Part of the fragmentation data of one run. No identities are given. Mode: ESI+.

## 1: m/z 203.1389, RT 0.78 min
203.1410	100
181.9763	13
158.1385	13
157.9736	24
157.1367	29
156.1372	15
144.9919	16
139.9851	11
138.0654	17
133.1051	14
132.9652	17
132.1033	100
120.0829	14
115.9645	11
114.9563	13
113.9632	15
86.0985	19
84.0467	10

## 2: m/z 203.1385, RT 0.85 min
185.1517	20
185.0814	33
184.1360	19
169.0887	32
167.1042	20
167.0810	19
162.0598	20
160.9911	26
156.1430	23
156.0754	26
155.1058	25
149.0946	21
139.0751	28
133.1067	25
132.1014	100
123.0858	25
114.9584	29
86.0972	55

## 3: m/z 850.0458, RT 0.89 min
850.0354	22
809.0052	27
808.0053	100
715.0879	17
711.1755	24
682.5921	24
583.9897	16
543.9902	17
543.9577	35
504.4492	29
444.0075	18
394.7453	25
389.9139	18
355.9143	25
296.9870	16
245.9450	16
233.9762	21
189.1247	17

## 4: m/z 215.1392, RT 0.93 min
215.1387	100
208.0798	35
203.1258	35
199.0973	25
197.1498	22
175.0784	24
172.9412	26
152.0484	34
136.0754	45
132.0977	32
116.0708	62

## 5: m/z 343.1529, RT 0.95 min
317.9720	42
306.0964	31
301.1776	45
298.1871	61
297.1513	40
282.0176	30
264.0328	43
247.1372	62
247.0122	29
231.1567	52
230.0338	35
224.0967	57
189.0781	44
185.1732	49
184.0739	51
164.0804	39
163.0721	100
134.0447	50

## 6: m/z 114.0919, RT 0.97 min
114.0907	100
114.0501	6
113.0713	24

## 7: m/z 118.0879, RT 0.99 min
118.0871	100
96.0217	30
93.9583	20
76.9374	28

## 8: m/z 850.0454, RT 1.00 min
850.0484	44
809.0109	44
808.1047	26
807.9944	100
778.4536	30
764.9681	26
695.9738	27
673.9823	30
655.9747	32
621.9775	25
391.9421	33
373.0600	29
339.9302	31
319.9248	31
292.9787	29
249.9014	26
230.1515	29
205.9890	26

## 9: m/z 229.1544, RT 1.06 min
229.1545	100
216.0608	8
213.1312	9
211.1103	7
206.9686	8
200.0184	8
195.1258	8
192.1824	8
187.0064	8
169.0860	8
166.0470	7
159.9710	9
156.1224	7
151.0451	10
143.0664	9
116.0712	30
109.9957	12
86.0981	17

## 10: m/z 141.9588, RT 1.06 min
117.9638	18
114.0903	43
106.9645	35
101.9324	4
99.9551	29
97.0666	100
88.9493	40
86.9637	35

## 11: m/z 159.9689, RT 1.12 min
159.9679	100
143.0688	17
142.9618	33
141.9602	46
141.0548	38
138.0419	53
136.9510	37
131.0374	68
130.9646	37
117.0243	63
113.9644	69
98.0287	36
97.9689	41

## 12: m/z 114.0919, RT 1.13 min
114.0929	100
114.0691	15
113.0586	14
113.0205	3

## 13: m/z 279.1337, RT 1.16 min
279.1324	100
262.1014	27
251.0338	20
247.0811	24
232.8887	17
223.1097	28
203.0917	18
181.0708	25
176.1216	27
149.0224	43
137.0906	18
136.0782	71
131.1034	27
120.0783	26
116.0724	54
110.0686	20
105.8530	20
101.0612	19

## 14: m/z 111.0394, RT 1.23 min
99.5105	60
99.0173	100
98.5096	52
96.0100	60

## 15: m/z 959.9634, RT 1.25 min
959.9672	100
957.9791	82
825.9916	31
820.6185	40
728.0527	30
725.2286	31
713.5891	41
683.5787	31
676.8491	30
669.0467	27
540.8878	38
478.0719	35
468.9231	30
310.0636	34
299.0081	26
269.0764	30
251.1315	30
101.1372	36

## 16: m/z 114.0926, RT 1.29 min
114.0909	100
90.9459	2

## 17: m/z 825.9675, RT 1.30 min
825.9619	100
779.0245	33
726.1230	36
698.9921	31
697.4688	49
679.8262	73
664.8114	32
653.9894	30
622.0409	33
620.8819	28
591.0773	32
429.0595	34
371.9624	33
367.0788	38
337.9105	29
296.1618	34
245.8856	34
244.8891	50

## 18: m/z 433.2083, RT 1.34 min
431.1745	6
391.2220	6
369.2224	7
344.1875	6
286.1152	7
240.1742	9
229.1542	7
227.0811	8
206.0997	14
205.8320	7
205.1367	6
205.0990	50
189.0755	14
188.0701	100
170.0827	6
170.0646	8
144.0788	8
131.0830	6

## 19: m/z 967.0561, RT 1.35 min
922.9887	100
922.2384	44
922.0142	85
789.9824	46
774.0665	38
770.5088	60
760.1313	52
759.1212	44
711.0796	54
580.8566	50
573.6160	39
509.1165	39
456.8071	54
357.0927	46
319.9424	50
249.0661	51
227.0771	72
205.1025	64

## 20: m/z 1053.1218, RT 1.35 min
958.9945	33
945.9880	29
921.9969	28
808.9934	29
808.0021	28
794.5873	28
786.5162	29
740.6584	28
709.6597	42
592.8621	31
558.0541	28
544.6392	29
227.0871	40
210.0545	29
205.1025	34
132.1123	100
129.0504	34
114.1031	31

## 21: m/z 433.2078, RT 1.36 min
235.0537	9
232.1461	7
228.1232	7
228.0774	8
227.1034	10
227.0743	12
206.1007	20
205.0978	100
204.8862	8
189.0751	19
188.0716	75
170.0542	8
156.0727	7
144.0788	8
132.0795	7
118.0632	8
116.0715	9
86.1001	8

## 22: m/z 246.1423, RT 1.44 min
232.9890	4
229.1191	100
229.0370	26
229.0039	32
223.0476	38
211.1913	46
211.1104	30
205.0969	89
189.0755	30
183.1111	46
159.0898	26
154.0726	30
146.0566	20
144.0860	23
118.0893	39
83.0219	43

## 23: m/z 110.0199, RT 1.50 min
110.0228	34
100.0148	34
99.0123	49
98.0110	48
97.0294	30
87.0048	100

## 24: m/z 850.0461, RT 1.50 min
850.0512	96
808.9946	44
807.9957	100
806.2067	24
795.2768	31
764.0278	25
716.7737	28
713.9982	23
676.9993	26
656.9822	28
603.9153	23
543.9807	30
451.9464	28
383.0824	34
299.9232	26
256.9647	24
175.9950	24
135.9502	39

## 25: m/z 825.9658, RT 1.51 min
825.9554	100
698.1411	18
693.9434	19
587.9401	23
541.0035	19
498.7812	17
464.9712	20
410.0332	21
397.9389	18
397.1660	17
377.9057	17
287.0980	16
284.0979	17
273.0859	19
263.8972	18
251.0969	17
245.8857	18
109.8623	17

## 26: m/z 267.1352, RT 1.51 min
267.1377	100
257.2962	35
256.9488	39
255.8029	17
251.2009	46
251.1001	81
251.0434	36
250.1245	55
249.1194	29
247.0685	61
240.1064	49
233.1589	63
221.1278	32
210.0574	15
198.9823	46
176.1084	60
166.0854	36
158.0709	42

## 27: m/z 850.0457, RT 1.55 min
809.0013	23
808.0041	100
789.9931	22
762.5336	23
694.0969	23
687.4875	30
684.6237	22
605.5576	24
515.1220	27
440.8710	25
431.9508	23
389.1956	24
321.0705	25
317.9400	23
297.9262	22
291.9449	23
227.9310	25
136.0730	22

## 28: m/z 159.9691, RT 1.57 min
159.9673	100
154.9572	26
148.0307	54
144.1694	18
144.0000	40
143.1092	21
141.9615	37
141.0891	52
137.9887	49
132.9788	29
130.1423	36
124.0802	29
119.0849	30
113.9630	37
100.0824	34
97.9696	38
95.0888	34
85.0684	41

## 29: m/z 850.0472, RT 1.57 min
850.0488	50
809.0110	33
808.4487	29
807.9998	100
775.1064	27
721.1710	25
710.0408	25
659.9661	30
655.9769	31
610.7787	35
603.5389	27
602.0845	26
349.0394	26
299.9231	30
295.1568	28
246.9216	27
234.9592	28
175.9818	33

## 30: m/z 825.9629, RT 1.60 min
825.9702	100
786.5941	15
735.0477	18
684.1193	21
658.1799	19
655.5713	18
581.9460	15
468.9144	15
467.9163	19
453.8927	16
451.9086	16
268.8579	14
266.9025	16
263.9068	15
261.8987	17
259.9368	18
237.9120	14
140.0790	23

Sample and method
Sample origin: Homo sapiens
MS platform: maXis
Time: week 9
Treatment: personal products resumed
Method: C18 positive ESI, maXis Q-TOF
Clinical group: healthy
Material: skin swab, Foot
Title: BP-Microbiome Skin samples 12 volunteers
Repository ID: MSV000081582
